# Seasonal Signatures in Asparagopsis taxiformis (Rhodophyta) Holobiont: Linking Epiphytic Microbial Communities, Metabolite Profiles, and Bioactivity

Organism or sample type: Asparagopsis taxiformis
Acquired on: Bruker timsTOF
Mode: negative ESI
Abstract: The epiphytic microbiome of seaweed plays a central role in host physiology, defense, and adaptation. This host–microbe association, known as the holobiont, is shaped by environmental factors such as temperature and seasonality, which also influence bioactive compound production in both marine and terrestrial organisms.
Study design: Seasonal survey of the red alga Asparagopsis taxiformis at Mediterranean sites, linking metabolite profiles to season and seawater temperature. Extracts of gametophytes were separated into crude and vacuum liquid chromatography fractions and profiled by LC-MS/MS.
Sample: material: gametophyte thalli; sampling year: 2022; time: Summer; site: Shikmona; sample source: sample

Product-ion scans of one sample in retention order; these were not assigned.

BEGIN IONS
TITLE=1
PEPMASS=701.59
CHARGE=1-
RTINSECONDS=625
641.57 100
642.57 50
643.58 9
312.29 5
313.29 2
641.62 2
END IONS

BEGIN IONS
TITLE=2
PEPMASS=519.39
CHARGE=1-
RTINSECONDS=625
473.38 100
474.39 46
475.39 13
459.32 7
126.91 5
457.36 5
END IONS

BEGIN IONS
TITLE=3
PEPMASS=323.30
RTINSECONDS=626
323.30 100
100.99 10
END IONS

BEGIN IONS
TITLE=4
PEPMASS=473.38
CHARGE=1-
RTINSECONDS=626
473.39 100
457.35 15
219.09 9
END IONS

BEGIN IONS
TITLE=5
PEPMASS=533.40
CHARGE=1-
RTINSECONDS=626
473.38 100
474.39 34
475.39 10
533.35 3
126.90 3
END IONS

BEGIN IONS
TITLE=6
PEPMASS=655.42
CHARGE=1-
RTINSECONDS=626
655.42 100
323.29 26
126.91 22
347.23 18
655.38 16
354.93 14
437.25 14
324.30 13
277.18 12
END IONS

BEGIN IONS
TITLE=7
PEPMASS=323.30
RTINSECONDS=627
323.30 100
190.47 12
END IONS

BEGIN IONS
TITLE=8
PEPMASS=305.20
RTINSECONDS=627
219.09 100
289.16 68
290.17 26
145.07 25
220.08 24
305.20 23
END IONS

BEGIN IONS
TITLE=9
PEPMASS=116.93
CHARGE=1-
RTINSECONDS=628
116.93 100
100.93 38
END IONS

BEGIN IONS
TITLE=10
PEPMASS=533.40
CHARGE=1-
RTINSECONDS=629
473.39 100
474.39 37
475.39 8
533.35 5
126.91 2
END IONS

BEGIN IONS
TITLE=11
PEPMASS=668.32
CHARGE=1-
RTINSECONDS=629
116.93 100
533.35 65
607.37 50
126.91 44
312.30 42
531.38 35
END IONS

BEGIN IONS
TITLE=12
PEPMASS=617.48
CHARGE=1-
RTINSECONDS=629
531.37 100
363.19 93
601.45 87
602.45 48
532.37 47
617.48 37
283.27 37
365.18 22
364.19 14
603.45 14
284.27 10
533.37 10
617.45 10
126.90 8
562.76 8
363.52 8
END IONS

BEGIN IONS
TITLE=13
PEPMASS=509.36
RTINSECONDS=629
227.20 100
363.19 83
126.91 70
509.26 69
END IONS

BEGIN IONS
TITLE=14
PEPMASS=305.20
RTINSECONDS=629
219.09 100
289.17 59
305.20 39
305.13 17
220.09 16
END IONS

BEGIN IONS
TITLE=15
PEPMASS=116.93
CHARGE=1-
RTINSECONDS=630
116.93 100
100.93 61
END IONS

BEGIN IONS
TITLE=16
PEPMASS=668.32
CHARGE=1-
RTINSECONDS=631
116.93 100
312.29 41
620.49 20
294.24 14
126.91 14
END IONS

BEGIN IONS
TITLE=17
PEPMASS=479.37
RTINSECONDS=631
126.90 100
END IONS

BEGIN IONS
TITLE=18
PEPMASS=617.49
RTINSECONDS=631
601.45 100
531.37 90
363.19 86
602.46 59
617.48 46
532.38 33
364.19 26
283.26 23
365.18 20
603.45 16
284.27 13
285.27 8
END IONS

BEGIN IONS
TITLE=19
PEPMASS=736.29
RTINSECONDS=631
282.28 100
116.93 67
283.28 29
677.45 19
344.27 19
300.29 16
280.24 15
414.28 13
678.44 13
329.30 12
END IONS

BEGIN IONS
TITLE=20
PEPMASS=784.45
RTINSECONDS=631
784.45 100
531.37 59
126.91 40
305.20 36
769.64 33
532.38 23
770.63 22
END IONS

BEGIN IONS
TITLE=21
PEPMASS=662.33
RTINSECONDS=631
617.48 100
363.19 46
601.45 42
531.37 27
618.49 21
602.45 11
126.90 8
532.37 6
532.38 6
364.19 6
100.93 5
351.84 5
628.60 4
END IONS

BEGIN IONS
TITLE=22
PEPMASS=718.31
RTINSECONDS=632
312.29 100
282.28 44
313.29 39
126.91 38
329.30 18
670.60 16
280.27 15
282.98 15
343.27 14
284.30 13
END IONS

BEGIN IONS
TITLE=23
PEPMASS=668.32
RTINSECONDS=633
116.93 100
312.29 53
621.50 36
114.93 32
364.19 32
END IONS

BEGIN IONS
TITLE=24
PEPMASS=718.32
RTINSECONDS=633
312.29 100
282.28 24
313.29 19
126.90 17
284.30 17
656.56 11
225.13 11
282.27 10
616.28 9
672.61 9
716.59 9
END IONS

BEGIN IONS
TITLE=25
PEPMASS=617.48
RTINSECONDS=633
363.19 100
531.38 80
601.45 79
602.45 41
532.38 24
617.48 24
364.18 16
533.37 16
603.45 14
126.90 14
284.27 8
531.34 8
283.26 7
271.23 7
365.18 6
111.08 5
285.27 5
END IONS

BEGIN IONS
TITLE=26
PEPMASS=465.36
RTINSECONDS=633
407.27 100
389.25 36
406.29 26
405.29 20
END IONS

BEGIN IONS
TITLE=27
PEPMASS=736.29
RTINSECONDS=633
282.28 100
283.28 27
300.29 25
329.29 21
326.27 19
126.90 18
114.93 18
283.27 17
130.94 17
116.93 16
677.45 15
327.27 12
298.27 10
407.35 10
678.44 10
216.84 10
END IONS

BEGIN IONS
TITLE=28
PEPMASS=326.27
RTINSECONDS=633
325.19 100
END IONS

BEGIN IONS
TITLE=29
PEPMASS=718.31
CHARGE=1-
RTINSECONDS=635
312.29 100
282.28 21
313.29 14
126.91 12
701.54 10
278.49 7
240.05 6
END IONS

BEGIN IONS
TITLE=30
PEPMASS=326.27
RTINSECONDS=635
326.18 100
325.18 82
END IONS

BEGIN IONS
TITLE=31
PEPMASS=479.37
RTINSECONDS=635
381.31 100
END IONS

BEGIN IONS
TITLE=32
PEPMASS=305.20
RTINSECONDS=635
219.09 100
289.17 36
305.19 16
305.20 16
256.41 12
220.09 10
289.16 10
END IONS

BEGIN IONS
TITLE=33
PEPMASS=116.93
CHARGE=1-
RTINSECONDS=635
116.93 100
100.93 58
116.68 3
END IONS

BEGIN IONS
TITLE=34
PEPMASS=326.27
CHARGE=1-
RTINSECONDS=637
325.18 100
END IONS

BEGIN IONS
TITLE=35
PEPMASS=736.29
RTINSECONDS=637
282.28 100
326.27 30
283.28 14
328.29 11
344.28 8
327.27 7
677.45 7
126.91 7
300.29 5
116.93 4
266.28 3
284.30 3
330.29 3
329.29 2
284.29 2
281.87 2
267.29 2
678.47 2
END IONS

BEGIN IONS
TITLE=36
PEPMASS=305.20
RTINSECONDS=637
219.09 100
289.17 37
305.20 21
290.17 15
237.61 14
111.08 13
END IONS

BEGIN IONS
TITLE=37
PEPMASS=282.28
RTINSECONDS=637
282.28 100
282.28 87
END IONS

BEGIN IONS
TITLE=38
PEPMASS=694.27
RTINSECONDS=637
677.48 100
126.90 82
END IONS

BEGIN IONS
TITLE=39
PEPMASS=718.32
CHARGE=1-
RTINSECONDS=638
312.29 100
313.29 27
574.37 4
256.52 3
568.57 2
670.61 2
END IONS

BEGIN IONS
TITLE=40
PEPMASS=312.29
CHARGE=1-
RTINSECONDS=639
311.29 100
312.30 62
312.29 40
END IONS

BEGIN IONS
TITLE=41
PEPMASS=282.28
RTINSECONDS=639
282.25 100
282.28 86
END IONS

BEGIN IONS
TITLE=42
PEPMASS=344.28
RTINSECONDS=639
284.27 100
END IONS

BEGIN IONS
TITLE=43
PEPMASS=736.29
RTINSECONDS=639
282.28 100
326.27 33
283.28 19
116.93 12
327.28 6
310.28 5
677.45 5
266.28 4
678.45 4
438.06 4
126.90 4
255.23 4
328.29 3
301.30 3
217.57 3
305.20 3
264.27 2
513.61 2
736.49 2
END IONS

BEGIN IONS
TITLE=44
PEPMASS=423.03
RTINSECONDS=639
109.03 100
365.16 57
END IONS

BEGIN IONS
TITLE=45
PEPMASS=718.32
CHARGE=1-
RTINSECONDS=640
312.29 100
313.29 25
314.29 3
598.27 3
578.26 2
END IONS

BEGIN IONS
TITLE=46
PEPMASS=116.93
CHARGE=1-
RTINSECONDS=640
116.93 100
100.93 39
100.23 2
END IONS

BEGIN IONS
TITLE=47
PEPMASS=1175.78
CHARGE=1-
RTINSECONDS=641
1175.78 100
205.16 15
END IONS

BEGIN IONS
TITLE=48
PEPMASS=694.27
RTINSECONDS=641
172.84 100
365.17 98
597.48 87
END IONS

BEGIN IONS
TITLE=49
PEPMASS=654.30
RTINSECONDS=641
112.99 100
162.98 16
353.29 9
323.30 9
312.29 8
352.29 7
118.99 6
365.16 5
END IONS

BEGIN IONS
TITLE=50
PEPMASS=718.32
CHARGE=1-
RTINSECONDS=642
312.29 100
313.29 26
578.27 3
656.57 2
END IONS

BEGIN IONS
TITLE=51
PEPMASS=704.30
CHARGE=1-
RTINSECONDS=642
642.58 100
643.58 42
641.57 17
644.57 11
312.29 3
END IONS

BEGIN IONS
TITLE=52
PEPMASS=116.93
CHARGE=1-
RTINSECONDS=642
116.93 100
100.93 62
102.32 4
END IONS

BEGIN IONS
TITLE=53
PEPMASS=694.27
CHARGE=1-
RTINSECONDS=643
126.90 100
116.93 79
END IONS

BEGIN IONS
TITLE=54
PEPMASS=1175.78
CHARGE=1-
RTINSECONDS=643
1175.78 100
END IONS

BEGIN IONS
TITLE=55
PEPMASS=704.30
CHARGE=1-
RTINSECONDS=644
642.58 100
643.58 34
641.57 19
644.58 11
312.29 5
645.58 2
END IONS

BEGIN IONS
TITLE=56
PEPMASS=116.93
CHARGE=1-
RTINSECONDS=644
116.93 100
100.93 47
END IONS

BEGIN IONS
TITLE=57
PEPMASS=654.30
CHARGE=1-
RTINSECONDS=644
162.98 100
118.99 47
312.29 34
112.99 14
313.29 9
126.90 3
155.01 3
314.29 2
534.31 2
116.93 2
END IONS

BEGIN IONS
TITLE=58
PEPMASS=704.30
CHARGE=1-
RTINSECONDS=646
642.58 100
643.58 43
641.57 20
644.58 12
312.29 9
645.58 2
END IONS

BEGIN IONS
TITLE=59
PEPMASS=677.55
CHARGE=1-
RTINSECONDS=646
677.45 100
601.45 62
END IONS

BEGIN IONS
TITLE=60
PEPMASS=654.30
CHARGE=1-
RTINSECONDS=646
162.98 100
118.99 66
312.29 66
112.99 9
313.29 6
534.31 5
118.79 4
508.91 4
120.00 4
165.02 4
126.91 3
195.03 3
535.30 3
341.01 3
118.78 2
END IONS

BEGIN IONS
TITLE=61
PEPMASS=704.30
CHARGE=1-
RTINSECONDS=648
642.58 100
643.58 34
641.57 17
644.58 12
312.29 4
312.29 4
END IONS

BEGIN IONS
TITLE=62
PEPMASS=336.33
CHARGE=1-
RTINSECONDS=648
336.33 100
172.05 6
END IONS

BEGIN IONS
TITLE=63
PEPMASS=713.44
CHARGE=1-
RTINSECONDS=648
713.44 100
282.27 16
650.39 10
END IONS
